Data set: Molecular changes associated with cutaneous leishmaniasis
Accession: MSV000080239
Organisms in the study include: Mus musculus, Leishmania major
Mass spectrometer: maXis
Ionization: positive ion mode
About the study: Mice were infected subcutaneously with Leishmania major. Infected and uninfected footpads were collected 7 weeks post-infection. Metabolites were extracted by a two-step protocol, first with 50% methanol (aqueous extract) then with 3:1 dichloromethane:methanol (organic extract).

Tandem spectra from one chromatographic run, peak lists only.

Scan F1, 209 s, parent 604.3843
[79.0573 <39>; 81.0341 <58>; 81.0724 <171>; 83.0885 <94>; 85.0315 <69>; 86.0992 <509>; 87.0472 <125>; 91.0575 <112>; 92.0589 <40>; 95.0887 <67>; 97.0663 <64>; 98.9855 <121>; 99.0125 <52>; 99.0465 <46>; 104.1088 <48>; 121.0667 <208>; 124.0849 <45>; 125.0027 <324>; 132.0935 <53>; 133.1059 <40>; 143.0091 <50>; 151.1114 <48>; 161.0972 <99>; 162.1041 <45>; 163.0781 <263>; 177.1293 <631>; 178.1317 <94>; 184.0765 <1000>; 184.1162 <45>; 189.0939 <75>; 207.1046 <96>; 219.1380 <117>; 252.0324 <67>; 263.1650 <64>; 341.3088 <188>; 588.1290 <40>]

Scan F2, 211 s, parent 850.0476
[79.0555 <43>; 81.0378 <33>; 81.0724 <35>; 83.0536 <28>; 86.0994 <129>; 91.0575 <38>; 92.0350 <31>; 93.0724 <42>; 95.0879 <76>; 104.1113 <30>; 123.0448 <29>; 125.0037 <158>; 133.0638 <30>; 144.0073 <33>; 159.1175 <28>; 161.0938 <38>; 175.9882 <70>; 184.0752 <1000>; 186.0701 <29>; 189.1186 <29>; 193.1278 <31>; 234.9667 <36>; 245.9363 <47>; 247.1096 <32>; 250.9354 <28>; 310.3077 <40>; 319.9394 <32>; 341.3078 <72>; 359.9495 <28>; 543.9493 <53>; 563.9583 <33>; 675.9781 <85>; 695.9804 <43>; 808.0016 <352>; 809.0170 <70>; 850.0540 <30>]

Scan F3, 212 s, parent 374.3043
[81.0676 <53>; 85.1061 <52>; 88.0788 <98>; 91.0552 <92>; 93.0714 <61>; 94.0701 <68>; 95.0855 <53>; 96.0728 <47>; 97.1046 <64>; 109.0754 <59>; 123.0737 <50>; 123.0920 <105>; 123.9662 <55>; 130.0658 <50>; 138.9527 <49>; 148.1139 <50>; 163.1430 <47>; 165.0223 <47>; 167.9833 <61>; 176.1453 <75>; 184.0764 <73>; 189.0432 <50>; 190.9659 <55>; 201.1404 <53>; 205.9066 <50>; 208.9410 <50>; 209.2025 <53>; 221.2008 <64>; 230.1941 <58>; 235.2203 <89>; 236.0982 <64>; 247.9989 <49>; 283.2646 <62>; 285.1901 <59>; 372.2741 <67>; 374.3056 <1000>]

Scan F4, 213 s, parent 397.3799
[79.0565 <1000>; 81.0724 <312>; 83.0522 <320>; 83.0866 <328>; 92.9498 <287>; 95.0883 <320>; 105.0754 <402>; 107.0523 <459>; 109.0700 <303>; 110.1055 <320>; 113.0639 <394>; 114.0563 <312>; 119.0867 <295>; 123.1195 <541>; 125.0675 <344>; 125.1334 <279>; 140.9664 <320>; 149.1366 <361>; 154.9581 <336>; 162.9893 <475>; 172.9841 <410>; 175.0152 <443>; 189.0067 <320>; 207.1740 <303>; 207.9177 <328>; 208.9743 <287>; 209.1902 <410>; 215.1712 <328>; 224.9442 <336>; 230.9389 <328>; 242.2916 <353>; 311.0842 <279>; 315.1641 <295>; 335.3005 <549>; 379.3224 <549>; 395.3542 <426>]

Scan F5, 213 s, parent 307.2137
[75.0285 <56>; 79.0579 <114>; 81.0735 <66>; 86.0693 <53>; 94.0746 <103>; 95.0637 <66>; 107.0855 <45>; 110.9609 <58>; 118.0757 <50>; 121.9684 <55>; 124.9946 <82>; 130.0512 <50>; 137.0456 <53>; 138.0054 <53>; 149.0118 <47>; 153.0042 <121>; 155.0201 <568>; 156.0231 <156>; 157.0014 <113>; 159.0049 <45>; 161.1004 <61>; 171.0168 <1000>; 172.0159 <163>; 173.0285 <97>; 175.0107 <111>; 180.0906 <45>; 189.0275 <61>; 212.0367 <50>; 219.1978 <52>; 222.9748 <69>; 224.9769 <74>; 226.1246 <48>; 245.9581 <71>; 275.2115 <55>; 305.1579 <52>; 305.2463 <82>]

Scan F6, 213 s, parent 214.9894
[77.0462 <163>; 80.0525 <186>; 88.9695 <131>; 92.9517 <131>; 93.0250 <163>; 95.0087 <186>; 95.0897 <118>; 105.0410 <118>; 108.0975 <95>; 108.9607 <421>; 117.0755 <181>; 124.0037 <118>; 125.0161 <181>; 131.9866 <167>; 132.9560 <344>; 133.0116 <357>; 135.9444 <104>; 139.0204 <163>; 144.0916 <113>; 144.9340 <149>; 146.9799 <181>; 150.9718 <1000>; 152.9776 <158>; 158.1235 <181>; 165.0074 <163>; 167.0572 <149>; 167.9721 <330>; 168.9767 <357>; 169.0909 <222>; 170.9626 <109>; 171.0140 <154>; 193.9856 <158>; 194.9470 <127>; 198.9927 <163>; 200.1087 <113>; 207.9537 <158>]

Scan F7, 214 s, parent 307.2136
[75.0294 <30>; 77.0445 <39>; 81.0026 <30>; 81.0723 <41>; 95.0477 <30>; 111.0484 <39>; 124.0929 <49>; 128.1155 <36>; 137.0073 <131>; 138.9905 <40>; 139.0287 <32>; 140.9882 <39>; 142.9848 <46>; 149.1323 <38>; 153.0043 <80>; 153.0231 <31>; 153.9728 <32>; 155.0222 <536>; 156.0179 <50>; 156.0393 <38>; 157.0002 <173>; 158.9991 <46>; 168.0016 <31>; 171.0153 <1000>; 172.0180 <59>; 173.9900 <36>; 175.0173 <38>; 182.9955 <31>; 189.0237 <52>; 194.0352 <37>; 199.0481 <31>; 223.1202 <86>; 239.1145 <33>; 305.1669 <54>; 305.2971 <36>; 307.2110 <73>]

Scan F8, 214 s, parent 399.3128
[79.0570 <69>; 83.0884 <60>; 90.9519 <67>; 91.0574 <109>; 92.0567 <72>; 95.0902 <154>; 96.0543 <74>; 98.9859 <69>; 108.9735 <60>; 115.9407 <74>; 120.0831 <69>; 126.0377 <63>; 137.1366 <63>; 140.0370 <67>; 153.0671 <69>; 155.0882 <60>; 159.9720 <69>; 165.9912 <82>; 170.9838 <67>; 174.9296 <65>; 190.9643 <167>; 205.0592 <60>; 210.9297 <149>; 212.1376 <60>; 228.9428 <69>; 238.9666 <72>; 246.2346 <83>; 257.1833 <76>; 272.2357 <62>; 279.2161 <62>; 283.2799 <65>; 311.2968 <65>; 343.2152 <60>; 353.2728 <92>; 357.1917 <80>; 399.3071 <1000>]

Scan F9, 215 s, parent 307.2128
[75.0294 <20>; 79.0233 <42>; 80.0226 <20>; 93.0387 <48>; 93.0758 <18>; 100.1156 <19>; 107.0481 <21>; 111.0492 <22>; 119.0056 <19>; 121.0175 <19>; 122.0244 <21>; 137.0108 <119>; 138.9905 <35>; 139.0233 <24>; 153.0055 <119>; 154.0060 <30>; 155.0219 <448>; 156.0231 <61>; 156.9995 <133>; 158.0619 <22>; 158.9986 <29>; 161.0974 <39>; 171.0163 <1000>; 171.0482 <19>; 172.0185 <160>; 172.9939 <96>; 173.0131 <66>; 175.0132 <51>; 189.0279 <26>; 207.0469 <30>; 222.9738 <22>; 223.1225 <53>; 224.1219 <30>; 289.1993 <20>; 295.0120 <19>; 307.2169 <111>]

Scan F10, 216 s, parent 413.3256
[81.0433 <40>; 81.0736 <93>; 82.0689 <50>; 83.0894 <46>; 86.0980 <39>; 91.0583 <143>; 95.0781 <86>; 98.0617 <39>; 107.0881 <72>; 116.9921 <50>; 121.1038 <82>; 122.0631 <41>; 133.1030 <46>; 143.0667 <47>; 149.9868 <42>; 150.0269 <48>; 161.9323 <47>; 165.0876 <42>; 171.0099 <57>; 172.9478 <75>; 174.0325 <67>; 176.0223 <51>; 184.0756 <78>; 186.1376 <45>; 194.9547 <52>; 200.9699 <40>; 215.1041 <44>; 228.0622 <39>; 230.1899 <39>; 237.0291 <40>; 261.0769 <37>; 272.9323 <39>; 292.0471 <37>; 381.1479 <46>; 393.3260 <68>; 413.3257 <1000>]

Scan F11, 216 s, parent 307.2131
[75.0303 <61>; 77.0308 <14>; 79.0254 <26>; 81.0730 <20>; 86.0529 <17>; 91.0594 <23>; 93.0389 <102>; 93.0721 <23>; 97.0317 <27>; 108.8910 <15>; 115.0565 <15>; 119.9961 <16>; 121.0157 <41>; 137.0109 <40>; 138.9865 <39>; 139.0254 <86>; 153.0062 <103>; 155.0197 <412>; 156.0223 <46>; 157.0007 <229>; 157.9980 <21>; 159.0009 <23>; 161.0983 <15>; 171.0166 <1000>; 172.0146 <178>; 173.0156 <65>; 173.0298 <54>; 175.0083 <27>; 177.0137 <17>; 189.0256 <40>; 213.0130 <14>; 223.1208 <42>; 224.1197 <22>; 224.9818 <37>; 239.1182 <57>; 307.2173 <49>]

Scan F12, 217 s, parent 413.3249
[81.0732 <160>; 84.0470 <42>; 86.1005 <32>; 91.0559 <52>; 93.0713 <29>; 95.0855 <55>; 107.0471 <29>; 108.0303 <44>; 109.1037 <52>; 115.0585 <28>; 122.0544 <30>; 125.0064 <41>; 126.0613 <33>; 133.1014 <29>; 160.1140 <38>; 170.0970 <30>; 171.0153 <30>; 172.0233 <44>; 178.1674 <29>; 184.0712 <33>; 184.2078 <29>; 191.0658 <33>; 196.1545 <27>; 200.0105 <36>; 215.1003 <41>; 223.0997 <41>; 239.9513 <29>; 281.0734 <29>; 287.0050 <30>; 295.2308 <29>; 313.2102 <28>; 329.0543 <28>; 380.3978 <31>; 393.3014 <28>; 395.2166 <31>; 413.3247 <1000>]

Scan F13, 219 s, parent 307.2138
[93.0387 <54>; 93.0712 <39>; 94.0392 <22>; 105.0368 <22>; 108.9815 <23>; 111.0496 <42>; 118.9729 <25>; 119.0011 <25>; 119.0644 <22>; 120.9614 <23>; 121.0183 <22>; 123.9925 <33>; 131.0872 <24>; 139.0272 <68>; 149.0787 <29>; 153.0061 <115>; 154.0040 <23>; 155.0219 <465>; 156.0161 <46>; 156.0951 <22>; 156.9991 <215>; 159.0128 <24>; 161.1010 <42>; 162.1378 <31>; 169.9834 <26>; 171.0165 <1000>; 172.0164 <76>; 173.0230 <37>; 174.9944 <22>; 187.1151 <25>; 189.0251 <41>; 223.1227 <40>; 224.9801 <35>; 229.0018 <25>; 264.2037 <24>; 266.9904 <25>]

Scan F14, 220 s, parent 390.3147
[79.0580 <443>; 81.0738 <565>; 82.0736 <313>; 89.0617 <1000>; 90.0617 <322>; 91.0571 <931>; 93.0726 <513>; 95.0610 <322>; 96.0756 <539>; 97.1067 <356>; 100.0779 <383>; 109.1075 <626>; 114.0928 <348>; 121.1017 <626>; 124.1152 <339>; 136.9332 <374>; 149.0336 <591>; 157.0993 <313>; 167.0036 <330>; 176.0000 <322>; 182.9155 <409>; 190.9604 <330>; 193.1719 <330>; 221.2109 <391>; 233.1896 <330>; 235.2152 <339>; 263.0887 <313>; 263.2527 <748>; 291.2614 <330>; 301.2821 <583>; 315.2672 <391>; 318.6610 <348>; 319.3040 <748>; 324.9172 <322>; 336.3267 <513>; 372.2930 <565>]

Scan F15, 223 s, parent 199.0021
[81.0747 <149>; 84.9379 <129>; 86.0590 <119>; 86.9511 <102>; 105.0470 <75>; 108.9633 <183>; 109.9604 <102>; 110.1105 <85>; 116.9739 <1000>; 118.9697 <85>; 119.9502 <102>; 121.0665 <37>; 126.9720 <95>; 131.0759 <136>; 132.9608 <85>; 134.9713 <85>; 134.9972 <183>; 147.0867 <75>; 148.9668 <417>; 153.0118 <451>; 153.0940 <54>; 153.9687 <75>; 159.0838 <108>; 170.9874 <227>; 172.9879 <173>; 193.9968 <125>]

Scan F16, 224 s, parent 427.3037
[79.0562 <252>; 81.0738 <220>; 83.0743 <120>; 85.0325 <110>; 86.1025 <142>; 91.0573 <207>; 93.0719 <149>; 95.0552 <133>; 97.1051 <117>; 107.8857 <142>; 109.0962 <129>; 115.9643 <107>; 130.0509 <110>; 135.0809 <214>; 137.1004 <123>; 140.9847 <107>; 141.1551 <107>; 161.1333 <107>; 163.0093 <120>; 163.1217 <107>; 174.1260 <117>; 193.1594 <120>; 203.0207 <110>; 208.9397 <120>; 234.0381 <107>; 301.1385 <117>; 303.1098 <110>; 311.2982 <172>; 316.2940 <126>; 339.2321 <110>; 339.3230 <110>; 380.3847 <146>; 382.3995 <120>; 425.3297 <188>; 425.4524 <155>; 427.3080 <1000>]

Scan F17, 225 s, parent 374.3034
[81.0717 <117>; 82.0434 <138>; 91.0562 <130>; 96.0830 <125>; 100.0779 <125>; 102.9708 <134>; 121.9891 <117>; 128.9874 <117>; 131.0055 <264>; 134.1086 <205>; 135.9865 <105>; 140.9846 <151>; 148.9920 <109>; 158.1164 <125>; 159.1247 <155>; 160.0748 <125>; 164.1332 <209>; 164.9903 <130>; 165.0108 <205>; 169.9259 <113>; 175.1168 <121>; 183.0188 <134>; 190.9277 <159>; 220.0560 <125>; 232.0733 <117>; 240.2316 <209>; 250.0907 <176>; 266.2007 <121>; 269.2684 <159>; 297.3375 <113>; 303.9683 <117>; 333.2257 <121>; 335.3704 <109>; 365.0310 <117>; 372.3593 <201>; 374.3061 <1000>]

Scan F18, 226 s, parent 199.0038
[75.9447 <109>; 91.0553 <128>; 93.9588 <182>; 108.9817 <95>; 116.9738 <1000>; 117.0499 <44>; 118.9706 <124>; 131.9917 <40>; 134.0431 <91>; 134.9639 <102>; 134.9847 <274>; 138.1397 <139>; 148.9664 <190>; 152.9715 <314>; 158.9970 <117>; 169.0885 <172>; 169.1046 <146>; 170.9814 <577>; 175.9819 <252>]

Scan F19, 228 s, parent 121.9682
[79.0588 <82>; 80.9336 <207>; 89.9519 <103>; 91.9341 <50>; 92.0401 <71>; 98.9465 <280>; 107.0089 <59>; 107.0743 <96>; 108.9465 <86>; 116.9562 <67>; 118.9645 <71>; 121.9684 <1000>]

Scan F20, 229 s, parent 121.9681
[79.0566 <164>; 80.0515 <306>; 80.9416 <105>; 98.9477 <108>; 118.9669 <91>; 121.9688 <1000>]

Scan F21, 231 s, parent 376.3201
[82.0807 <77>; 85.0669 <72>; 87.0456 <197>; 102.9745 <52>; 109.0830 <72>; 113.8508 <74>; 123.1194 <61>; 124.0444 <63>; 132.0065 <79>; 133.1033 <63>; 134.9922 <57>; 137.9595 <53>; 145.9777 <50>; 149.0151 <59>; 161.0660 <63>; 174.1043 <59>; 177.9627 <68>; 181.0039 <59>; 188.9275 <57>; 190.9635 <83>; 197.0131 <59>; 207.0468 <55>; 220.1710 <76>; 225.0451 <66>; 245.1311 <59>; 249.2291 <76>; 249.9983 <68>; 255.2167 <53>; 258.1315 <57>; 261.9752 <61>; 305.2773 <72>; 312.3264 <74>; 329.2189 <66>; 374.3161 <169>; 374.3859 <180>; 376.3197 <1000>]

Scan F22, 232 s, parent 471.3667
[81.0373 <113>; 83.0510 <60>; 83.0867 <40>; 88.0418 <37>; 91.0568 <79>; 95.0532 <34>; 112.0811 <46>; 113.0306 <38>; 118.0871 <43>; 119.0864 <48>; 121.1088 <48>; 123.1220 <35>; 124.1218 <37>; 124.9909 <34>; 133.1030 <46>; 150.9692 <53>; 155.0860 <43>; 161.1021 <37>; 162.9708 <36>; 170.1086 <38>; 172.9556 <40>; 173.0638 <38>; 187.9623 <38>; 190.0941 <38>; 211.1745 <57>; 227.0162 <41>; 251.0045 <47>; 251.0717 <41>; 331.3380 <41>; 367.1748 <36>; 378.1227 <36>; 421.2104 <46>; 453.3383 <59>; 469.3352 <38>; 469.3698 <48>; 471.3645 <1000>]

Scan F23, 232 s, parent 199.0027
[83.9289 <53>; 116.9743 <1000>; 118.9683 <76>; 131.0906 <60>; 134.9625 <57>; 134.9978 <78>; 135.9417 <78>; 143.1335 <46>; 148.9642 <94>; 150.9724 <53>; 152.9716 <85>; 157.9777 <62>; 170.9808 <124>; 175.9873 <136>; 176.9851 <57>; 180.0078 <62>; 194.0016 <44>]

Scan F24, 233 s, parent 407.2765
[79.0592 <64>; 81.0733 <70>; 83.0885 <48>; 91.0556 <99>; 92.9509 <46>; 96.0744 <52>; 99.0814 <52>; 107.0633 <54>; 109.0191 <62>; 109.0657 <60>; 110.0856 <89>; 125.1030 <70>; 127.0253 <48>; 133.9738 <52>; 134.9959 <49>; 143.0874 <52>; 152.1299 <61>; 156.0259 <49>; 177.1174 <60>; 192.9693 <48>; 193.1238 <54>; 207.1429 <54>; 211.1572 <48>; 249.2494 <68>; 264.2624 <54>; 268.7002 <57>; 281.8885 <57>; 291.2762 <61>; 301.1633 <51>; 341.3077 <64>; 390.3070 <49>; 405.2795 <84>; 405.3142 <74>; 405.3583 <80>; 405.4242 <1000>; 407.2821 <103>]

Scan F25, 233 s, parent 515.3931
[79.0559 <149>; 85.1037 <137>; 86.1046 <221>; 89.0615 <302>; 91.0593 <233>; 92.9502 <134>; 97.1080 <134>; 98.0653 <271>; 98.9873 <156>; 110.0870 <130>; 123.1221 <179>; 133.0651 <145>; 133.0924 <145>; 133.9796 <137>; 135.0809 <176>; 137.0638 <294>; 139.0392 <134>; 142.0712 <134>; 155.0224 <156>; 158.9807 <141>; 161.0994 <141>; 170.9171 <137>; 181.0050 <168>; 205.0983 <176>; 228.9588 <137>; 234.0515 <168>; 236.1659 <179>; 245.1359 <134>; 289.1786 <160>; 303.1416 <168>; 342.9846 <153>; 366.9406 <134>; 447.0196 <145>; 501.2215 <149>; 513.4207 <149>; 515.3918 <1000>]

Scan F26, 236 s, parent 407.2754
[81.0342 <63>; 81.0725 <38>; 88.0489 <37>; 91.0566 <79>; 96.0713 <46>; 97.0643 <37>; 109.0797 <37>; 122.0260 <41>; 123.0916 <51>; 151.0439 <40>; 151.0957 <43>; 159.1049 <38>; 165.1393 <60>; 167.0959 <52>; 171.0237 <54>; 175.1155 <36>; 179.0032 <37>; 179.1628 <38>; 184.2083 <41>; 185.0679 <37>; 193.1717 <70>; 211.1447 <37>; 221.1443 <60>; 222.1681 <49>; 235.2256 <42>; 250.2318 <51>; 250.9519 <38>; 263.2375 <59>; 277.2638 <146>; 283.2765 <79>; 291.2808 <111>; 349.1863 <38>; 405.3008 <47>; 405.3842 <143>; 405.4217 <1000>; 407.2763 <189>]

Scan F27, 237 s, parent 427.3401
[79.0273 <66>; 81.0720 <56>; 82.0764 <85>; 83.0897 <73>; 85.0318 <54>; 89.0565 <58>; 91.0586 <68>; 94.0396 <68>; 105.0475 <73>; 107.0788 <88>; 113.0983 <70>; 116.0630 <58>; 121.0321 <75>; 124.0861 <58>; 125.0991 <66>; 137.0099 <56>; 138.9429 <58>; 144.0068 <68>; 149.1321 <56>; 155.0060 <70>; 174.9830 <85>; 180.1014 <88>; 181.0238 <63>; 182.0306 <88>; 201.0422 <61>; 205.9126 <68>; 256.2139 <63>; 272.1010 <54>; 280.9431 <86>; 301.1483 <102>; 304.2219 <54>; 334.8731 <66>; 361.1044 <58>; 362.1303 <58>; 425.2896 <561>; 427.3405 <1000>]

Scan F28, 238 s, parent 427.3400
[77.0407 <68>; 81.0712 <259>; 83.0534 <77>; 83.0882 <85>; 86.0322 <58>; 91.0566 <173>; 109.0272 <59>; 109.1017 <67>; 111.0785 <72>; 121.1006 <72>; 131.0827 <58>; 133.1018 <58>; 140.9835 <63>; 144.1137 <74>; 150.9714 <58>; 168.0346 <65>; 172.0490 <85>; 176.0552 <61>; 182.9850 <68>; 194.1065 <61>; 204.9183 <58>; 208.9751 <72>; 213.0524 <59>; 251.1909 <90>; 270.9328 <67>; 282.9458 <72>; 285.9720 <65>; 295.9792 <76>; 358.0097 <83>; 366.3412 <85>; 380.3873 <137>; 397.2660 <81>; 424.3864 <92>; 425.2079 <58>; 425.2889 <583>; 427.3389 <1000>]

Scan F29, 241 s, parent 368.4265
[81.0364 <30>; 81.0724 <57>; 83.0866 <35>; 93.0723 <33>; 95.0885 <94>; 105.0742 <57>; 109.1039 <82>; 117.0736 <49>; 119.0896 <52>; 125.0971 <23>; 131.0881 <40>; 132.0049 <28>; 132.9835 <29>; 137.1348 <23>; 144.0922 <33>; 145.0225 <28>; 145.1015 <72>; 147.1173 <27>; 153.0275 <23>; 153.1289 <28>; 154.0732 <23>; 159.1152 <41>; 178.0840 <26>; 182.0675 <24>; 199.8942 <34>; 212.1415 <24>; 215.0325 <24>; 231.9502 <25>; 261.0640 <25>; 276.1790 <26>; 282.9632 <24>; 304.7219 <25>; 326.3356 <24>; 333.2823 <23>; 341.0706 <31>; 368.4258 <1000>]

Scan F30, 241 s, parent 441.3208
[81.0716 <102>; 82.0757 <47>; 83.0514 <72>; 83.0870 <81>; 86.0996 <48>; 92.0644 <51>; 105.0709 <92>; 107.0779 <45>; 131.0848 <63>; 137.1118 <51>; 138.0544 <58>; 151.0146 <49>; 151.0282 <47>; 151.1224 <53>; 164.0311 <68>; 169.1267 <47>; 171.0221 <44>; 178.9155 <48>; 184.0761 <109>; 190.9636 <159>; 191.0651 <66>; 196.1435 <53>; 197.0076 <48>; 204.9369 <45>; 207.0182 <44>; 211.0082 <45>; 216.0221 <57>; 246.9892 <58>; 256.1645 <49>; 271.0840 <51>; 289.1090 <45>; 335.0026 <59>; 380.3955 <53>; 381.2849 <47>; 432.4837 <58>; 441.3211 <1000>]
